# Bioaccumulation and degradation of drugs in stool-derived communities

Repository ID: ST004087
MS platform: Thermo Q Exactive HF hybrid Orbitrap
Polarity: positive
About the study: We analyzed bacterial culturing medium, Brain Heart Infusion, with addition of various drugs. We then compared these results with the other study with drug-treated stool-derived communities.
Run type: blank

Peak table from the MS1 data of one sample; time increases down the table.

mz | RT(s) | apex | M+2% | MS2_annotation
316.2119 | 23 | 4.1e6 | - |
402.2488 | 23 | 3.7e6 | - |
330.2276 | 23 | 3.7e6 | - |
344.2068 | 23 | 3.7e6 | - |
232.1544 | 23 | 3.6e6 | - |
272.2221 | 23 | 3.1e6 | - |
229.1071 | 23 | 2.8e6 | - |
258.2065 | 23 | 2.7e6 | - |
390.2486 | 23 | 2.5e6 | - |
185.1537 | 23 | 2.4e6 | - |
344.2432 | 23 | 2.2e6 | - |
295.2268 | 23 | 2.2e6 | - |
374.2902 | 23 | 2.1e6 | - |
286.2013 | 23 | 2.1e6 | - |
374.2537 | 23 | 2.0e6 | - |
328.2116 | 23 | 1.9e6 | - |
183.1380 | 23 | 1.9e6 | - |
241.1799 | 23 | 1.9e6 | - |
297.2061 | 23 | 1.8e6 | - |
316.2482 | 23 | 1.8e6 | - |
207.1381 | 23 | 1.7e6 | - |
167.1430 | 23 | 1.7e6 | - |
372.2746 | 23 | 1.7e6 | - |
237.1849 | 23 | 1.6e6 | - |
414.3579 | 23 | 1.5e6 | - |
360.3109 | 23 | 1.5e6 | - |
372.2379 | 23 | 1.4e6 | - |
257.1746 | 23 | 1.3e6 | - |
358.2587 | 23 | 1.3e6 | - |
283.1904 | 23 | 1.3e6 | - |
416.3373 | 23 | 1.2e6 | - |
358.2953 | 23 | 1.2e6 | - |
400.2327 | 23 | 1.2e6 | - |
311.2217 | 23 | 1.2e6 | - |
586.4325 | 23 | 1.2e6 | - |
328.2483 | 23 | 1.1e6 | - |
87.0444 | 23 | 1.1e6 | - |
293.1752 | 23 | 1.0e6 | - |
281.2110 | 23 | 1.0e6 | - |
430.2798 | 23 | 9.9e5 | - |
428.3368 | 23 | 9.7e5 | - |
165.1275 | 23 | 9.6e5 | - |
244.1545 | 23 | 1.4e7 | - | C12H22NO4+
111.0807 | 23 | 1.1e7 | - |
255.1592 | 23 | 9.1e6 | - | C14H23O4+
99.0444 | 23 | 8.9e6 | - |
290.1962 | 23 | 6.6e6 | - |
420.2593 | 23 | 6.3e6 | - |
360.2381 | 23 | 6.2e6 | - |
258.1702 | 23 | 5.9e6 | - |
167.1067 | 23 | 5.7e6 | - |
211.1329 | 23 | 5.5e6 | - |
213.1122 | 23 | 5.3e6 | - |
153.0910 | 23 | 5.0e6 | - |
436.2544 | 23 | 5.0e6 | - |
418.2437 | 23 | 4.9e6 | - |
123.1170 | 23 | 4.7e6 | - |
273.1697 | 23 | 4.6e6 | - |
313.2374 | 23 | 4.6e6 | - |
109.1014 | 23 | 4.6e6 | - |
302.1599 | 23 | 4.5e6 | - |
171.1016 | 23 | 4.4e6 | - |
181.1223 | 23 | 4.2e6 | - |
157.0860 | 23 | 4.1e6 | - |
125.0962 | 23 | 4.1e6 | - |
179.1066 | 23 | 4.0e6 | - |
330.2640 | 23 | 3.9e6 | - |
358.2223 | 23 | 3.9e6 | - |
256.1544 | 23 | 3.8e6 | - |
376.1967 | 23 | 3.7e6 | - |
434.2391 | 23 | 3.6e6 | - |
230.1388 | 23 | 3.6e6 | - |
330.1909 | 23 | 3.5e6 | - |
404.2644 | 23 | 3.4e6 | - |
283.1540 | 23 | 3.4e6 | - |
432.2587 | 23 | 3.2e6 | - |
253.1798 | 23 | 3.2e6 | - |
239.1642 | 23 | 3.1e6 | - |
285.1697 | 23 | 2.7e6 | - |
476.2858 | 23 | 2.6e6 | - |
388.2327 | 23 | 2.6e6 | - |
286.1650 | 23 | 2.5e6 | - |
269.1748 | 23 | 2.5e6 | - |
318.2639 | 23 | 2.5e6 | - |
452.2495 | 23 | 2.5e6 | - |
372.3109 | 23 | 2.4e6 | - |
276.2170 | 23 | 2.4e6 | - |
388.2693 | 23 | 2.3e6 | - |
253.1434 | 23 | 2.3e6 | - |
416.2645 | 23 | 2.3e6 | - |
348.2381 | 23 | 2.3e6 | - |
346.2588 | 23 | 2.2e6 | - |
107.0858 | 23 | 2.2e6 | - |
325.2019 | 23 | 2.2e6 | - |
188.1281 | 23 | 2.1e6 | - |
225.1850 | 23 | 2.0e6 | - |
155.0703 | 23 | 2.0e6 | - |
223.1692 | 23 | 2.0e6 | - |
295.1903 | 23 | 2.0e6 | - |
141.1274 | 23 | 1.9e6 | - |
